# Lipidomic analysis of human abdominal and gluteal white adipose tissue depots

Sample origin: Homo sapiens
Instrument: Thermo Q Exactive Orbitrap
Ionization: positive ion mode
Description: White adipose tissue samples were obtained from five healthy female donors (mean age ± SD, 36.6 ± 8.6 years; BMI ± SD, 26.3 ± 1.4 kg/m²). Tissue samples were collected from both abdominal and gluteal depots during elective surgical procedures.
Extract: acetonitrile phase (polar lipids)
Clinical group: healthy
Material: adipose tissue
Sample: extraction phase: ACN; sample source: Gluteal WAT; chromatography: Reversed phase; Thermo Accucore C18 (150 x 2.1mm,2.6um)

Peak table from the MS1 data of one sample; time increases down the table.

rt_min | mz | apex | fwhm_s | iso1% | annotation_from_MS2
9.79 | 804.551 | 1.9e7 | 14 | 47 |
9.79 | 788.544 | 1.5e7 | 11 | 43 | C42H79NO10P+
9.79 | 706.539 | 1.4e7 | 16 | 41 | PC 30:0, C38H76NO8P [M+H]+
9.79 | 760.629 | 3.6e6 | 14 | 49 |
9.79 | 740.559 | 3.5e6 | 19 | - | PC O-34:4, C42H78NO7P [M+H]+
9.79 | 830.567 | 3.4e6 | 14 | 54 |
9.79 | 793.546 | 2.5e6 | 16 | 40 |
9.79 | 810.528 | 2.4e6 | 14 | 47 | C42H78NNaO10P+
9.79 | 728.520 | 2.4e6 | 14 | 44 |
9.79 | 872.539 | 1.6e6 | 14 | 48 |
9.79 | 820.525 | 1.4e6 | 14 | 42 |
9.79 | 765.055 | 1.2e6 | 11 | 44 |
9.79 | 703.511 | 1.1e6 | 16 | 47 |
9.79 | 740.046 | 8.3e5 | 11 | 44 |
9.79 | 811.594 | 7.7e5 | 16 | - |
9.79 | 726.059 | 7.3e5 | 11 | - |
9.79 | 832.508 | 7.1e5 | 16 | 56 |
9.79 | 729.568 | 7.0e5 | 22 | - |
9.79 | 779.544 | 7.0e5 | 11 | 87 |
9.79 | 742.533 | 6.4e5 | 11 | - |
9.79 | 732.486 | 6.3e5 | 16 | - |
9.84 | 703.576 | 1.5e8 | 16 | 43 |
9.84 | 732.554 | 8.6e7 | 16 | 45 |
9.84 | 738.647 | 1.7e7 | 14 | 45 |
9.84 | 754.536 | 1.4e7 | 14 | 49 |
9.84 | 822.523 | 1.6e6 | 14 | 69 |
9.84 | 748.528 | 1.3e6 | 14 | 50 | C43H75NO7P+
9.84 | 770.510 | 1.0e6 | 14 | 43 | C43H74NNaO7P+
9.84 | 737.641 | 8.0e5 | 14 | - |
9.84 | 782.645 | 6.7e5 | 16 | 51 |
9.88 | 722.513 | 2.9e6 | 13 | 40 | C41H73NO7P+
9.88 | 834.601 | 1.1e6 | 22 | 45 | PC 40:6, C48H84NO8P [M+H]+
9.97 | 729.593 | 2.8e6 | 16 | 45 | SM 36:2;O2, C41H81N2O6P [M+H]+
9.97 | 816.592 | 1.8e6 | 13 | 49 |
9.97 | 558.487 | 1.2e6 | 11 | 37 |
9.97 | 536.504 | 1.0e6 | 11 | 38 |
9.97 | 728.562 | 1.0e6 | 21 | - | C41H78NO7P [M+H]+
10.02 | 784.585 | 9.3e7 | 16 | 49 |
10.02 | 806.567 | 1.3e7 | 16 | 51 |
10.02 | 790.575 | 7.9e6 | 16 | 53 | C46H81NO7P+
